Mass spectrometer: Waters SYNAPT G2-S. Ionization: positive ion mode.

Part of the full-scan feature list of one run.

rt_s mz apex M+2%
31 229.1404 9.7e3 -
38 171.1488 9.8e3 -
38 100.0755 4.6e3 -
43 201.9331 5.5e4 -
46 118.0862 1.5e6 -
46 381.0775 4.9e4 -
46 365.1034 4.8e4 -
46 185.9594 1.5e4 -
46 156.0418 1.2e4 -
46 140.0680 6.3e3 -
46 116.0705 5.9e3 -
51 186.1057 3.6e4 -
51 203.0520 2.8e4 -
51 230.0949 2.4e4 -
51 252.0766 7.1e3 -
51 127.0323 6.6e3 -
51 130.0497 4.1e3 -
55 229.1538 3.9e4 -
55 159.0276 3.7e4 -
55 158.1173 3.5e4 -
55 220.1171 2.9e4 -
55 119.0350 1.6e4 -
55 144.1018 1.5e4 -
55 241.1536 8.7e3 -
55 103.0539 5.9e3 -
55 169.9855 5.8e3 -
55 276.1795 5.7e3 -
55 613.1544 5.1e3 -
55 166.0854 5.0e3 -
55 330.0717 4.2e3 -
55 175.0010 3.2e3 -
59 308.0892 5.2e3 -
59 133.0316 3.8e3 -
63 153.0405 1.1e5 -
63 110.0348 2.3e4 -
63 136.0140 2.3e4 -
63 112.9558 4.4e3 -
63 128.9860 3.8e3 -
63 233.9813 3.8e3 -
63 191.9723 3.4e3 -
63 110.9756 3.1e3 -
63 130.9663 3.1e3 -
66 248.1485 1.1e5 1
66 136.0756 3.0e4 -
66 119.0492 1.8e4 -
66 204.1339 1.8e4 -
66 165.0543 1.6e4 -
66 147.0437 1.1e4 -
66 123.0434 9.6e3 -
66 182.0808 8.3e3 -
66 307.0824 3.5e3 -
71 123.0554 5.4e5 -
71 267.0580 2.5e4 -
71 113.0344 5.5e3 -
71 106.0285 4.0e3 -
80 176.0655 7.6e3 -
80 132.1019 5.5e3 -
83 217.9867 7.5e3 -
83 175.9764 6.9e3 -
83 262.0122 4.0e3 -
88 154.0495 5.3e3 -
88 203.0221 3.6e3 -
88 157.9661 3.2e3 -
91 137.0457 8.3e5 -
91 291.0688 9.9e4 2
91 159.0275 3.4e4 -
91 269.0873 3.1e4 -
91 559.1472 3.0e4 -
91 119.0350 2.1e4 -
91 110.0348 1.7e4 -
91 152.0565 1.6e4 -
91 136.0393 1.4e4 -
91 307.0425 1.1e4 8
91 218.1382 1.0e4 -
91 175.0475 9.9e3 -
91 262.9851 7.7e3 -
91 422.0995 7.1e3 -
91 426.0440 7.0e3 -
91 140.0680 7.0e3 -
91 249.9774 5.4e3 -
91 313.0499 4.6e3 -
91 174.9926 4.2e3 -
91 191.9724 4.2e3 -
95 153.0657 2.3e4 -
95 220.9974 5.3e3 -
100 160.0753 1.4e4 -
103 136.0616 4.1e4 -
103 268.1029 3.3e4 -
103 262.1640 1.8e4 -
108 188.0702 8.2e4 -
108 144.0806 1.4e4 -
108 170.0599 6.0e3 -
108 141.9586 3.1e3 -
108 191.9399 3.1e3 -
111 146.0599 3.9e4 -
111 153.0403 1.5e4 -
116 120.0808 1.5e6 -
116 103.0542 1.6e5 -
116 166.0861 9.0e4 -
116 276.1797 5.7e4 -
